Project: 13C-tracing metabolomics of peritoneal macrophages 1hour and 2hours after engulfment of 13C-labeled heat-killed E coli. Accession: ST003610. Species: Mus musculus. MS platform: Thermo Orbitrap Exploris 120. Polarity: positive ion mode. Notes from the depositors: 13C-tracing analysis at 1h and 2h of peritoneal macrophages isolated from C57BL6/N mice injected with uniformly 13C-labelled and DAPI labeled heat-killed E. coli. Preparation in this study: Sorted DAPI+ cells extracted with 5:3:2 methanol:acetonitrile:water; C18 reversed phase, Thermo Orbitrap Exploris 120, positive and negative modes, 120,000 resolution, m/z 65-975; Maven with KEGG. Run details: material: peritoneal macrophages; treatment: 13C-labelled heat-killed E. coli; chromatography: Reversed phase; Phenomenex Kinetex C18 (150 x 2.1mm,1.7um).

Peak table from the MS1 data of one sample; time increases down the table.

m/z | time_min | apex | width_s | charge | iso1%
717.081 | 0.64 | 7.0e4 | 2 | - | -
837.039 | 0.64 | 6.2e4 | 1 | - | -
604.018 | 0.64 | 5.1e4 | 1 | - | -
460.967 | 0.64 | 5.0e4 | 1 | - | -
403.008 | 0.64 | 4.9e4 | 2 | - | -
574.918 | 0.64 | 4.5e4 | 1 | - | -
185.154 | 0.64 | 4.0e4 | 2 | - | -
331.054 | 0.65 | 7.7e5 | 6 | 1 | 14
252.078 | 0.65 | 6.4e5 | 1 | - | -
629.153 | 0.65 | 4.9e5 | 5 | 1 | 21
184.073 | 0.65 | 4.9e5 | 2 | - | -
268.052 | 0.65 | 4.0e5 | 1 | - | -
392.034 | 0.65 | 3.7e5 | 1 | - | -
324.059 | 0.65 | 3.2e5 | 2 | - | -
87.081 | 0.65 | 2.6e5 | 4 | - | -
651.135 | 0.65 | 2.5e5 | 4 | 1 | 26
346.041 | 0.65 | 2.5e5 | 1 | - | -
119.086 | 0.65 | 2.3e5 | 5 | - | -
695.099 | 0.65 | 1.7e5 | 2 | - | -
749.112 | 0.65 | 1.2e5 | 4 | - | -
674.957 | 0.65 | 1.2e5 | 4 | - | -
368.023 | 0.65 | 9.6e4 | 1 | - | -
815.058 | 0.65 | 8.7e4 | 2 | - | -
370.999 | 0.65 | 8.0e4 | 5 | - | -
246.091 | 0.65 | 6.0e4 | 1 | - | -
83.086 | 0.65 | 5.1e4 | 3 | - | -
369.352 | 0.65 | 4.9e4 | 38 | - | -
157.122 | 0.65 | 4.5e4 | 12 | - | -
205.068 | 0.65 | 4.5e4 | 2 | - | -
175.090 | 0.65 | 4.1e4 | 2 | - | -
338.059 | 0.65 | 4.0e4 | 4 | - | -
435.039 | 0.65 | 9.3e5 | 4 | 1 | 11
294.096 | 0.65 | 3.6e5 | 4 | - | -
274.187 | 0.65 | 3.2e5 | 1 | - | -
144.102 | 0.65 | 2.4e5 | 1 | - | -
472.995 | 0.65 | 1.8e5 | 3 | - | -
101.096 | 0.65 | 1.1e5 | 4 | - | -
114.074 | 0.65 | 1.0e5 | 4 | - | -
186.131 | 0.65 | 9.0e4 | 3 | - | -
78.770 | 0.65 | 7.5e4 | 3 | - | -
793.076 | 0.65 | 6.9e4 | 3 | - | -
449.929 | 0.65 | 6.6e4 | 3 | - | -
869.071 | 0.65 | 4.8e4 | 2 | - | -
247.042 | 0.66 | 6.3e5 | 2 | - | -
225.171 | 0.66 | 2.1e5 | 1 | - | -
349.054 | 0.66 | 1.1e5 | 1 | - | -
257.074 | 0.66 | 8.4e4 | 4 | - | -
263.017 | 0.66 | 7.5e4 | 2 | - | -
365.996 | 0.66 | 7.0e4 | 5 | - | -
704.046 | 0.66 | 6.8e4 | 4 | - | -
325.043 | 0.66 | 4.8e4 | 2 | - | -
130.086 | 0.66 | 4.6e4 | 1 | - | -
629.891 | 0.66 | 4.3e4 | 4 | - | -
828.090 | 0.66 | 9.4e5 | 1 | - | -
248.149 | 0.66 | 8.9e5 | 1 | - | -
709.792 | 0.66 | 8.0e5 | 1 | - | -
123.055 | 0.66 | 8.0e5 | 1 | - | -
352.055 | 0.66 | 7.1e5 | 1 | - | -
828.424 | 0.66 | 6.8e5 | 1 | - | -
827.923 | 0.66 | 6.2e5 | 1 | 3 | 115
621.444 | 0.66 | 6.1e5 | 1 | - | -
194.118 | 0.66 | 6.0e5 | 1 | - | -
621.319 | 0.66 | 5.7e5 | 1 | - | -
288.203 | 0.66 | 5.0e5 | 1 | - | -
710.364 | 0.66 | 4.7e5 | 1 | - | -
621.570 | 0.66 | 3.9e5 | 1 | - | -
621.193 | 0.66 | 3.2e5 | 1 | - | -
374.037 | 0.66 | 2.7e5 | 1 | - | -
269.161 | 0.66 | 2.5e5 | 1 | - | -
364.065 | 0.66 | 2.3e5 | 2 | - | -
246.181 | 0.66 | 2.3e5 | 2 | - | -
613.159 | 0.66 | 2.3e5 | 1 | - | -
72.081 | 0.66 | 2.1e5 | 1 | - | -
202.180 | 0.66 | 2.1e5 | 1 | - | -
139.050 | 0.66 | 2.0e5 | 1 | - | -
709.649 | 0.66 | 2.0e5 | 1 | - | -
260.197 | 0.66 | 1.8e5 | 1 | - | -
219.134 | 0.66 | 1.6e5 | 1 | - | -
169.036 | 0.66 | 1.6e5 | 1 | - | -
229.155 | 0.66 | 1.5e5 | 1 | - | -
159.028 | 0.66 | 1.5e5 | 1 | - | -
246.145 | 0.66 | 1.4e5 | 1 | - | -
450.032 | 0.66 | 1.4e5 | 1 | - | -
88.112 | 0.66 | 1.3e5 | 1 | - | -
268.104 | 0.66 | 1.2e5 | 1 | - | -
472.014 | 0.66 | 1.2e5 | 1 | - | -
359.672 | 0.66 | 1.1e5 | 1 | - | -
402.271 | 0.66 | 1.1e5 | 1 | - | -
137.046 | 0.66 | 1.0e5 | 1 | - | -
236.998 | 0.66 | 1.0e5 | 1 | - | -
347.025 | 0.66 | 9.4e4 | 2 | - | -
386.047 | 0.66 | 8.7e4 | 2 | - | -
315.064 | 0.66 | 7.2e4 | 2 | - | -
322.187 | 0.66 | 7.2e4 | 2 | - | -
279.703 | 0.66 | 7.0e4 | 1 | - | -
208.982 | 0.66 | 5.7e4 | 5 | - | -
122.097 | 0.66 | 5.5e4 | 1 | - | -
466.971 | 0.66 | 5.1e4 | 4 | - | -
113.060 | 0.66 | 4.2e4 | 24 | - | -
218.139 | 0.66 | 8.8e5 | 1 | 1 | 11
